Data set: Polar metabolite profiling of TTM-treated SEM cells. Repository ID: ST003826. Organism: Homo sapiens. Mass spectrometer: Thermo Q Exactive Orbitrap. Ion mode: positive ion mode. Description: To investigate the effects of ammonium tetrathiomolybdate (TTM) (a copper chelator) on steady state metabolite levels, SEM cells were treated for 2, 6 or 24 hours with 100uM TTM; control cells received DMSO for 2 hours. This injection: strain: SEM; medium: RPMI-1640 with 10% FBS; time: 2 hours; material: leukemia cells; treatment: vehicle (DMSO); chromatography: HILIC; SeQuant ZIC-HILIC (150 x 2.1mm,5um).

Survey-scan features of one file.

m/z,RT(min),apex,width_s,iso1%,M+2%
237.197,0.96,3.1e6,90,-,-
906.607,1.34,1.6e6,16,47,22
838.560,1.34,1.5e6,12,48,-
790.563,1.36,3.7e6,15,50,43
904.593,1.36,2.4e6,13,49,-
836.546,1.36,1.9e6,13,45,-
788.545,1.36,1.2e6,13,48,-
627.536,1.36,1.2e6,16,49,-
700.573,1.38,2.2e6,17,-,-
538.521,1.38,1.4e6,17,37,-
776.556,1.38,1.2e6,32,-,-
84.507,1.38,1.2e6,7,-,-
695.360,1.38,1.2e6,14,42,-
748.526,1.38,1.1e6,20,58,-
674.288,1.38,1.0e6,12,27,-
766.539,1.40,2.5e6,18,45,-
724.529,1.40,2.3e6,25,43,-
837.620,1.40,1.5e6,20,-,-
804.552,1.40,1.2e6,16,61,-
684.204,1.40,1.1e6,9,-,-
786.602,1.42,6.5e7,24,-,-
808.586,1.42,1.4e7,18,53,-
784.586,1.42,1.3e7,18,-,-
782.571,1.42,8.7e6,17,46,-
832.587,1.42,8.7e6,16,55,-
834.602,1.42,7.2e6,18,50,-
772.586,1.42,3.6e6,18,-,-
774.601,1.42,2.9e6,29,-,-
84.509,1.42,2.8e6,14,-,-
87.400,1.42,2.6e6,14,-,-
750.543,1.42,2.3e6,28,57,-
854.570,1.42,2.1e6,17,48,-
838.632,1.42,1.8e6,20,50,-
830.571,1.42,1.7e6,14,56,-
81.394,1.42,1.5e6,17,-,-
773.626,1.42,1.5e6,29,-,-
766.574,1.42,1.3e6,17,-,-
778.575,1.42,1.1e6,26,58,-
798.637,1.42,1.1e6,29,58,-
87.511,1.42,1.0e6,18,-,-
858.600,1.42,1.0e6,14,-,-
760.586,1.44,7.2e7,29,47,-
732.555,1.44,3.8e7,23,45,16
758.570,1.44,3.0e7,18,47,-
810.602,1.44,1.5e7,20,50,-
812.617,1.44,7.7e6,20,48,-
806.571,1.44,7.4e6,17,51,-
746.607,1.44,6.5e6,30,-,-
730.540,1.44,5.1e6,17,-,-
706.539,1.44,4.8e6,24,48,-
744.555,1.44,4.5e6,31,-,-
704.526,1.44,2.7e6,17,50,-
763.597,1.44,1.8e6,29,22,-
770.569,1.44,1.8e6,36,-,-
856.585,1.44,1.8e6,16,60,-
753.563,1.44,1.7e6,33,-,-
795.610,1.44,1.3e6,16,-,-
800.617,1.44,1.3e6,29,-,-
84.621,1.44,1.2e6,18,-,-
84.285,1.44,1.1e6,17,-,-
87.624,1.44,1.1e6,26,-,-
726.544,1.44,1.0e6,30,39,-
836.616,1.46,3.5e6,18,-,-
768.554,1.46,3.4e6,31,52,-
780.555,1.46,2.9e6,17,48,-
756.555,1.46,2.9e6,18,48,-
792.591,1.46,1.2e6,16,46,-
787.605,1.48,3.1e7,24,-,-
785.590,1.48,6.1e6,18,-,-
718.576,1.48,5.9e6,24,-,-
744.592,1.48,3.4e6,25,-,-
796.622,1.48,2.2e6,26,54,-
701.558,1.48,2.0e6,22,29,-
768.591,1.48,1.9e6,23,56,-
754.574,1.48,1.5e6,39,-,-
87.398,1.48,1.4e6,15,-,-
862.628,1.48,1.4e6,31,46,-
772.622,1.50,2.9e6,29,-,-
774.638,1.50,2.7e6,36,-,-
794.606,1.50,2.2e6,23,-,-
716.560,1.50,1.7e6,20,-,-
84.508,1.50,1.6e6,13,-,-
770.606,1.50,1.6e6,24,-,-
184.074,1.51,1.3e6,24,-,-
376.260,1.53,8.2e6,21,21,3
773.589,1.53,1.7e6,18,-,-
745.595,1.53,1.6e6,28,-,-
399.251,1.53,1.1e6,23,-,-
788.617,1.55,3.3e7,33,46,13
703.576,1.55,2.2e7,30,44,15
393.287,1.55,1.6e7,21,23,3
149.060,1.55,1.2e7,21,10,-
434.313,1.55,1.0e7,18,24,3
762.593,1.55,9.1e6,29,-,-
746.571,1.55,6.4e6,33,44,14
814.633,1.55,5.0e6,31,52,-
421.318,1.55,4.1e6,21,30,-
752.560,1.55,3.6e6,36,-,-
315.123,1.55,3.5e6,17,19,-
442.038,1.55,3.5e6,10,20,6
474.010,1.55,3.3e6,13,18,13
747.611,1.55,3.1e6,30,-,-
719.579,1.55,2.8e6,24,38,13
745.559,1.55,2.4e6,30,-,-
731.543,1.55,2.3e6,18,-,-
524.373,1.55,2.0e6,26,27,-
718.540,1.55,1.9e6,30,50,-
818.640,1.55,1.7e6,35,48,-
483.065,1.55,1.5e6,31,21,-
775.605,1.55,1.4e6,30,-,-
675.544,1.55,1.3e6,29,39,-
358.369,1.55,1.2e6,37,25,-
844.653,1.55,1.2e6,37,-,-
731.607,1.55,1.0e6,36,-,-
360.181,1.57,2.7e6,23,-,-
163.076,1.57,1.6e6,25,-,-
775.642,1.57,1.3e6,35,-,-
332.150,1.59,2.1e6,17,26,-
311.186,1.59,1.4e6,13,22,-
269.175,1.61,2.2e6,18,18,-
253.180,1.61,1.1e6,21,-,-
251.165,1.63,3.3e6,18,15,-
280.137,1.69,1.6e6,39,-,-
496.341,1.69,1.3e6,28,31,-
813.684,1.71,1.8e6,46,-,-
264.079,1.71,1.4e6,27,-,-
522.357,1.71,1.2e6,26,-,-
449.350,1.71,1.0e6,21,-,-
380.164,1.74,2.4e6,24,22,-
335.107,1.74,2.3e6,25,19,-
393.160,1.74,1.5e6,25,27,-
160.043,1.76,1.9e6,25,-,-
301.285,1.99,1.0e6,32,-,-
226.181,2.03,1.3e6,30,-,-
459.069,2.05,2.1e6,16,24,9
517.123,2.05,1.2e6,14,27,-
192.160,2.26,5.0e6,16,9,-
239.149,2.26,2.3e6,17,10,-
153.103,2.32,1.3e6,13,10,-
195.123,2.36,5.6e6,19,10,-
168.085,2.48,1.0e6,16,14,-
360.363,2.52,8.1e6,75,-,-
198.077,2.52,1.6e6,55,-,-
140.035,2.52,1.0e6,14,-,-
125.071,2.54,5.1e6,44,6,-
95.061,2.59,1.3e6,16,-,-
459.069,2.61,1.2e6,20,-,-
332.332,2.63,4.0e7,65,25,3
151.097,2.63,2.4e6,15,7,-
361.366,2.63,2.1e6,76,-,-
138.055,2.63,1.4e6,14,10,-
187.061,2.65,2.4e6,22,11,-
221.056,2.67,3.5e6,14,11,-
212.056,2.67,1.9e6,15,10,-
169.098,2.69,6.8e6,17,8,-
79.021,2.77,8.9e6,3,-,-
109.076,2.77,1.1e6,24,-,-
140.071,2.79,1.2e6,27,-,-
137.071,2.81,8.1e6,16,8,-
184.061,2.81,1.6e6,21,12,-
155.082,2.82,8.8e7,14,8,-
83.061,2.82,7.7e6,15,4,-
417.022,2.84,1.3e6,18,20,-
475.075,2.84,1.2e6,16,23,-
179.082,2.84,1.2e6,17,13,-
81.017,2.84,1.0e6,13,-,-
304.300,2.86,2.8e7,62,22,2
123.056,2.86,2.7e6,21,-,-
79.021,2.88,1.7e7,12,-,-
199.108,2.90,1.2e6,31,15,-
141.066,3.00,5.9e6,17,6,-
139.123,3.00,2.8e6,97,-,-
111.092,3.00,2.3e6,69,-,-
126.055,3.08,6.4e6,13,6,-
74.097,3.08,1.9e6,33,-,-
477.951,3.09,3.6e6,40,15,18
243.113,3.15,2.9e6,12,6,-
347.145,3.17,9.9e5,13,-,-
139.087,3.21,3.9e6,17,12,-
121.076,3.21,3.8e6,18,10,-
289.092,3.21,3.2e6,17,15,-
127.039,3.21,2.5e6,17,8,-
186.090,3.25,1.6e6,26,-,-
207.074,3.25,1.4e6,13,-,-
185.093,3.27,2.5e8,26,9,1
167.082,3.27,1.8e7,28,9,-
149.071,3.27,7.5e6,28,9,-
114.075,3.27,3.6e6,5,-,-
193.078,3.27,1.2e6,15,23,-
120.069,3.27,1.1e6,18,-,-
474.011,3.29,5.8e6,24,21,15
221.093,3.29,2.1e6,18,14,-
487.006,3.29,1.4e6,23,22,-
79.021,3.31,8.0e6,6,-,-
468.905,3.31,1.4e6,23,-,-
185.099,3.31,1.2e6,26,-,-
232.155,3.32,6.8e6,17,12,-
83.061,3.32,3.4e6,22,-,-
257.114,3.32,1.2e6,25,-,-
113.067,3.32,1.0e6,5,-,-
170.082,3.34,3.4e6,22,10,-
878.880,3.34,3.1e6,18,41,42
239.103,3.34,1.7e6,28,12,-
113.071,3.36,1.9e8,14,6,-
79.021,3.36,8.5e6,6,-,-
95.061,3.36,5.9e6,14,6,-
127.087,3.38,9.5e6,17,6,-
873.924,3.38,4.5e6,20,37,35
99.056,3.38,2.0e6,5,-,-
212.056,3.38,1.8e6,23,15,-
114.068,3.38,1.4e6,14,-,-
113.075,3.40,1.2e6,15,-,-
450.934,3.42,1.8e7,18,16,12
466.909,3.42,7.0e6,23,18,-
79.021,3.46,7.9e6,6,-,-
228.087,3.46,1.5e6,38,14,-
382.071,3.46,9.8e5,36,-,-
99.056,3.48,8.8e6,13,7,-
81.045,3.48,1.4e6,17,-,-
445.947,3.48,1.1e6,33,-,-
168.066,3.50,2.5e6,28,-,-
174.077,3.52,4.0e6,14,9,4
446.012,3.52,1.0e6,21,-,-
143.082,3.53,1.2e7,14,7,-
111.092,3.53,2.3e6,53,-,-
217.071,3.53,1.3e6,41,-,-
335.107,3.53,1.2e6,47,21,-
445.979,3.55,1.7e8,34,17,12
171.077,3.55,3.2e7,14,7,1
410.942,3.55,2.7e6,34,-,-
162.076,3.55,1.9e6,14,-,-
79.021,3.57,4.5e6,6,-,-
83.061,3.59,1.9e6,37,-,-
153.066,3.61,2.0e6,28,8,-
74.097,3.78,1.3e6,70,-,-
138.055,3.82,3.6e6,10,-,-
139.123,3.82,2.7e6,26,-,-
79.021,3.82,2.6e6,22,-,-
157.098,3.84,6.0e6,20,9,-
156.066,3.84,4.6e6,40,7,-
257.077,3.84,1.6e6,53,13,-
174.077,3.98,5.3e6,18,8,-
95.061,3.98,1.7e6,9,-,-
215.103,3.99,1.0e7,25,9,-
107.061,4.01,1.9e6,8,7,-
125.071,4.03,9.4e6,17,8,-
144.079,4.03,1.2e6,16,-,-
143.082,4.05,1.6e8,16,7,-
251.103,4.09,2.0e6,25,-,-
287.124,4.09,1.9e6,39,16,-
218.139,4.11,1.8e6,18,13,-
173.093,4.20,4.0e6,17,8,-
117.085,4.20,2.5e6,6,-,-
186.077,4.22,9.5e6,16,9,-
114.066,4.24,2.4e6,9,5,-
129.066,4.28,1.1e7,12,5,-
111.056,4.28,3.0e6,8,-,-
117.085,4.28,3.0e6,9,5,-
157.061,4.34,1.0e6,22,7,-
200.056,4.34,9.9e5,67,-,-
220.118,4.36,5.3e6,51,12,-
125.071,4.36,4.2e6,13,-,-
162.076,4.36,1.7e6,20,7,-
165.066,4.47,2.0e6,22,7,-
201.087,4.51,3.7e7,48,9,-
139.123,4.51,2.3e6,15,-,-
269.114,4.53,2.3e6,49,-,-
120.066,4.53,1.5e6,7,-,-
187.108,4.53,1.1e6,45,10,-
166.087,4.59,9.1e6,36,10,-
125.071,4.61,2.9e6,36,-,-
111.056,4.70,2.3e6,6,-,-
413.984,4.70,1.2e6,52,-,-
413.978,4.72,1.1e6,60,-,-
378.970,4.78,1.9e6,61,-,-
414.007,4.80,1.5e8,61,17,8
809.980,4.80,2.3e7,60,35,23
256.093,4.84,2.4e6,39,14,-
183.077,4.86,5.7e6,26,10,-
353.117,4.86,1.6e6,8,19,-
243.098,4.86,1.3e6,14,13,-
302.087,4.86,1.0e6,9,15,-
197.093,4.88,3.7e6,9,9,-
227.103,4.88,3.6e6,8,9,-
398.978,4.88,1.9e6,8,18,12
213.087,4.88,1.7e6,10,-,-
258.098,4.88,1.7e6,10,12,-
241.082,4.88,1.5e6,9,11,-
184.061,4.88,1.4e6,10,11,-
129.105,4.89,9.1e6,30,-,-
120.081,4.89,6.5e6,35,-,-
275.077,4.89,1.4e6,10,15,-
175.111,4.89,1.3e6,32,-,-
127.051,4.89,1.1e6,10,-,-
176.114,4.91,1.6e7,35,-,-
294.155,4.91,3.8e6,11,13,-
276.145,4.91,1.6e6,11,11,-
245.114,4.91,1.5e6,82,-,-
491.985,4.91,1.2e6,114,-,-
88.076,4.91,1.0e6,76,-,-
274.093,4.93,1.3e6,16,14,-
137.071,4.97,2.8e6,31,8,-
214.072,4.97,2.1e6,41,10,-
216.087,4.97,2.0e6,49,14,-
188.092,4.99,1.6e6,24,-,-
173.093,5.01,1.3e8,18,8,1
155.082,5.01,1.0e7,35,9,-
171.077,5.01,6.7e6,63,9,14
129.066,5.03,7.0e6,18,6,-
130.050,5.03,1.2e6,30,-,-
230.066,5.03,1.1e6,31,-,-
174.090,5.05,9.9e5,17,-,-
112.040,5.07,1.9e6,28,8,-
175.072,5.07,1.1e6,25,-,-
129.066,5.11,8.2e6,12,5,-
104.071,5.11,3.0e6,31,6,-
83.061,5.11,2.2e6,82,-,-
111.056,5.12,1.5e7,18,6,-
215.056,5.12,1.6e6,26,11,-
79.021,5.12,1.5e6,48,-,-
132.102,5.14,3.3e7,21,6,-
139.120,5.18,2.2e7,21,-,-
159.077,5.22,2.5e7,18,6,-
141.066,5.22,2.9e6,22,7,-
187.072,5.22,1.7e6,46,-,-
230.114,5.22,1.2e6,22,11,-
86.060,5.30,1.3e6,31,-,-
204.124,5.32,1.7e7,20,10,-
206.103,5.32,2.1e6,28,-,-
225.088,5.32,1.4e6,23,-,-
158.118,5.32,1.2e6,43,-,-
250.093,5.36,1.5e6,23,14,-
186.077,5.37,8.2e6,23,9,2
232.082,5.37,2.4e6,39,-,-
168.066,5.37,1.7e6,26,-,-
176.092,5.37,1.3e6,22,-,-
284.077,5.37,1.3e6,20,14,-
239.140,5.39,1.0e6,85,-,-
192.087,5.47,1.3e7,31,8,-
106.087,5.47,1.4e6,15,-,-
217.119,5.47,1.1e6,22,-,-
86.097,5.59,1.0e7,20,5,-
92.111,5.59,4.9e6,18,-,-
118.087,5.60,1.2e8,17,6,-
176.140,5.60,3.6e6,17,9,-
231.098,5.62,1.1e7,22,10,-
217.082,5.64,3.2e6,17,11,-
113.071,5.74,8.9e6,43,6,-
102.055,5.78,2.3e7,13,-,-
450.935,5.78,2.1e6,31,17,14
130.159,5.78,1.4e6,74,9,-
299.124,5.80,3.0e6,24,-,-
155.054,5.82,1.3e6,13,-,-
317.135,5.82,1.1e6,29,17,-
133.072,5.83,6.2e6,15,3,-
90.066,5.83,1.1e6,14,-,-
548.012,5.85,2.9e6,26,-,-
209.093,5.85,1.1e6,18,-,-
275.124,5.93,3.1e6,30,-,-
102.055,5.95,5.6e7,20,-,-
156.073,5.95,1.1e7,22,-,-
150.059,5.95,3.8e6,22,6,5
138.049,5.95,3.8e6,23,-,-
188.071,5.95,2.5e6,25,-,-
90.055,5.95,1.7e6,36,-,-
205.098,5.97,2.1e6,23,-,-
221.114,5.97,1.8e6,37,-,-
203.103,6.03,6.4e7,18,9,1
516.040,6.03,1.2e6,44,23,-
138.077,6.03,1.1e6,38,-,-
120.066,6.05,4.6e7,47,5,1
72.045,6.05,1.2e6,43,-,-
102.055,6.07,5.7e7,16,4,-
119.082,6.07,1.7e6,47,-,-
84.045,6.07,1.7e6,40,-,-
222.098,6.16,1.4e7,22,8,2
230.103,6.16,1.1e6,25,-,-
418.962,6.24,3.4e6,96,-,-
814.936,6.24,2.9e6,101,35,25
83.061,6.24,1.7e6,284,-,-
809.980,6.24,1.4e6,23,36,23
159.077,6.26,3.6e7,17,7,1
141.066,6.26,2.9e7,16,7,-
123.056,6.26,2.7e6,16,7,-
167.155,6.26,1.6e6,182,-,-
276.108,6.35,1.7e6,42,14,-
102.055,6.37,3.4e7,16,-,-
234.078,6.45,1.4e6,81,10,-
461.360,6.45,1.0e6,173,-,-
139.123,6.53,7.3e6,249,-,-
205.105,6.53,1.7e6,18,-,-
280.140,6.53,1.7e6,12,13,-
145.072,6.53,1.2e6,18,-,-
436.144,6.53,1.2e6,10,17,-
226.072,6.57,4.0e6,9,11,-
198.077,6.57,2.2e6,10,9,-
227.103,6.57,1.5e6,20,12,-
180.066,6.57,1.2e6,9,-,-
204.087,6.58,4.7e6,12,9,-
230.067,6.58,2.4e6,10,10,-
